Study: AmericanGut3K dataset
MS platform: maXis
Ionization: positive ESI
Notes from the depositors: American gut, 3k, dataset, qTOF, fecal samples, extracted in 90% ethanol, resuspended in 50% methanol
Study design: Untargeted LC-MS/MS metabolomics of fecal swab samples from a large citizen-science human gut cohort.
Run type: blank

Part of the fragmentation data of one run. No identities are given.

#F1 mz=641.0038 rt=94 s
311.946	26
333.929	34
351.959	29
370.961	32
418.819	24
452.844	28
486.043	32
505.964	27
520.008	27
535.738	24
564.993	28
571.975	40
581.761	27
592.944	30
601.943	28
602.027	100
617.902	24
640.995	58

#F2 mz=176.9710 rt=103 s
84.959	34
104.045	29
119.050	100
125.006	25
132.004	38
147.000	34
149.002	28
154.938	37
154.967	17
160.108	25

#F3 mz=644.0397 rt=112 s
214.911	56
285.944	58
309.993	69
319.017	56
324.068	80
326.830	58
371.964	53
418.947	89
497.008	53
497.960	53
542.888	62
547.125	69
561.261	62
598.696	80
602.019	100
603.023	80
624.194	76
641.012	100

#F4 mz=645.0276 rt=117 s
107.034	47
188.919	40
267.939	45
268.984	49
326.035	100
339.066	53
366.934	45
373.821	38
381.198	43
419.760	68
434.459	77
462.890	89
512.851	68
560.051	36
562.856	62
603.912	36
622.021	45
641.507	92

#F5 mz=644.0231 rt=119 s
115.033	7
285.947	4
468.328	5
480.962	5
482.825	5
495.124	5
501.407	5
519.526	5
542.002	5
554.818	7
580.139	5
592.705	6
602.026	5
613.149	5
617.387	6
640.869	5
640.998	20
644.014	100

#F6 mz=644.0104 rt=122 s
75.044	4
267.935	3
337.993	5
348.400	4
360.995	3
451.754	5
451.809	3
455.991	4
458.329	3
467.019	4
506.750	5
529.185	3
539.789	3
555.687	3
578.887	3
602.024	10
642.023	4
644.011	100

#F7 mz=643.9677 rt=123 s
85.027	64
133.052	100
198.898	97
215.105	64
247.913	89
252.929	72
254.924	94
376.806	67
395.780	67
402.331	81
412.882	83
501.907	67
562.016	67
574.947	86
602.045	86
612.675	92
640.999	97
641.996	89

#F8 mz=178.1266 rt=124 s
91.056	100
119.058	62
128.952	82
134.989	39
149.010	26
154.944	25
154.994	47
155.081	32
155.975	30
156.947	62
158.961	32
161.001	30
167.026	32

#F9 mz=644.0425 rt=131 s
83.023	43
254.931	45
318.892	34
320.827	38
369.968	52
448.182	38
512.258	66
541.811	62
542.966	48
544.817	41
571.625	47
601.187	34
602.009	100
606.168	34
619.954	36
622.026	43
636.092	45
640.988	50

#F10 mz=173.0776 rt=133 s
84.959	9
128.104	6
132.003	34
144.001	8
145.079	7
149.942	6
150.015	5
158.089	15
168.032	7
168.898	6
173.077	100

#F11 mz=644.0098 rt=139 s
228.979	4
277.099	6
322.951	5
329.820	6
352.987	5
371.788	6
401.152	5
412.836	5
448.511	6
464.450	6
477.811	5
482.945	7
505.999	6
535.965	7
601.983	8
641.006	13
642.009	6
644.010	100

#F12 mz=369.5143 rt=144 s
103.076	83
145.134	66
148.018	74
156.933	83
167.976	69
187.032	77
225.941	71
233.176	80
247.937	86
253.129	83
254.918	86
267.934	80
292.911	66
296.942	86
299.190	91
301.207	80
335.265	71
340.010	100

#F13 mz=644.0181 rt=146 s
140.922	5
228.965	6
329.108	4
354.004	4
362.977	3
419.843	11
450.849	8
496.829	4
499.032	4
504.843	4
563.232	4
565.651	5
572.910	4
602.027	4
622.085	4
640.992	8
641.500	11
644.009	100

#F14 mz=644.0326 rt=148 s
180.997	30
214.934	32
222.965	43
235.079	36
320.823	49
435.900	30
478.942	45
501.936	30
519.905	42
526.757	32
538.019	42
544.947	38
557.732	33
566.843	30
587.717	33
602.030	100
641.005	87
641.186	33

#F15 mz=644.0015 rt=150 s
216.972	7
278.905	7
315.844	8
352.840	9
357.962	7
362.920	9
423.493	7
450.827	8
454.848	7
560.312	8
579.030	7
582.012	8
598.277	8
599.152	9
602.025	9
603.014	10
640.995	22
644.009	100

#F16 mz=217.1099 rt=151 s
84.958	57
98.986	73
134.887	86
158.963	68
159.084	51
163.976	100
166.947	70
171.042	51
181.051	65
194.043	76

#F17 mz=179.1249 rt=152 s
91.057	86
105.071	41
107.047	27
118.923	33
119.053	100
132.000	56
134.941	26
136.029	53
151.061	35
155.971	36

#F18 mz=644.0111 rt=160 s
215.099	8
232.924	6
293.937	6
375.104	8
443.915	8
534.029	9
546.552	10
558.805	8
576.660	7
585.976	8
587.033	7
602.019	9
608.043	8
612.901	8
639.015	8
641.017	7
641.514	8
644.008	100

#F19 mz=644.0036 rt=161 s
226.130	63
291.940	56
310.003	51
367.041	51
392.852	49
415.983	49
470.525	63
476.809	47
479.060	53
490.025	98
510.758	67
524.980	46
532.975	61
548.750	72
548.916	46
599.140	75
602.020	100
641.001	88

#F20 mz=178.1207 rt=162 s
91.049	6
101.006	7
110.958	6
116.004	18
119.051	17
128.062	5
150.980	7
151.977	6
153.955	4
155.972	6
163.171	9
178.123	100

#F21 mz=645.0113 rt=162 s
107.052	89
203.053	79
236.909	63
253.072	74
281.071	97
321.926	71
410.946	66
488.762	68
497.854	61
514.786	63
518.010	82
518.666	71
522.771	55
548.010	100
553.009	79
616.913	76
636.831	53
642.004	89

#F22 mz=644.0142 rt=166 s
136.932	9
219.104	9
249.907	9
356.202	9
428.852	15
456.736	10
481.001	9
516.761	9
519.901	10
540.736	11
545.350	9
563.578	10
599.512	10
603.030	11
609.179	11
640.996	15
641.506	24
644.008	100

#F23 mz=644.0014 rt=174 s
89.061	30
243.002	20
261.103	25
269.931	19
321.197	31
373.974	21
393.034	27
408.979	32
471.887	25
478.069	32
492.026	21
562.945	23
585.774	24
601.014	27
602.034	60
640.999	100
641.506	21
642.307	21

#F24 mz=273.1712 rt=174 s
81.070	8
149.021	10
181.073	8
182.989	8
203.970	8
206.989	6
217.951	7
251.931	8
273.169	100

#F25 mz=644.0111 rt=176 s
152.118	13
236.962	11
254.926	8
256.070	8
264.910	10
305.866	8
312.052	11
391.046	9
451.058	9
456.005	9
456.808	8
458.889	8
506.815	10
547.984	10
564.695	9
565.019	12
582.928	10
644.010	100

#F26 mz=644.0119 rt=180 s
83.021	7
168.973	8
179.069	7
264.895	11
270.082	13
290.028	9
320.320	9
374.457	8
434.281	11
445.374	11
454.883	10
474.824	9
561.963	9
581.998	10
641.023	12
641.505	8
642.289	13
644.010	100

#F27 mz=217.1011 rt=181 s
80.950	8
84.959	6
105.070	5
118.064	6
125.060	6
143.085	4
148.086	6
148.901	8
167.992	4
173.012	4
188.078	11
193.005	6
207.036	10
208.926	7
217.103	100

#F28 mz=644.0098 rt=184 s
154.061	6
241.970	8
264.947	10
310.995	7
358.820	7
406.442	11
432.489	6
444.783	8
450.401	6
462.879	7
505.689	7
511.909	6
540.423	8
541.166	6
585.297	9
595.805	9
602.025	11
644.012	100

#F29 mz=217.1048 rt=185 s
149.014	8
180.986	11
200.136	8
212.954	9
217.102	100

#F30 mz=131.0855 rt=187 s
80.993	5
86.095	8
87.100	6
88.014	4
91.054	3
97.011	7
113.964	5
116.065	6
122.028	6
126.996	4
129.069	9
131.086	100
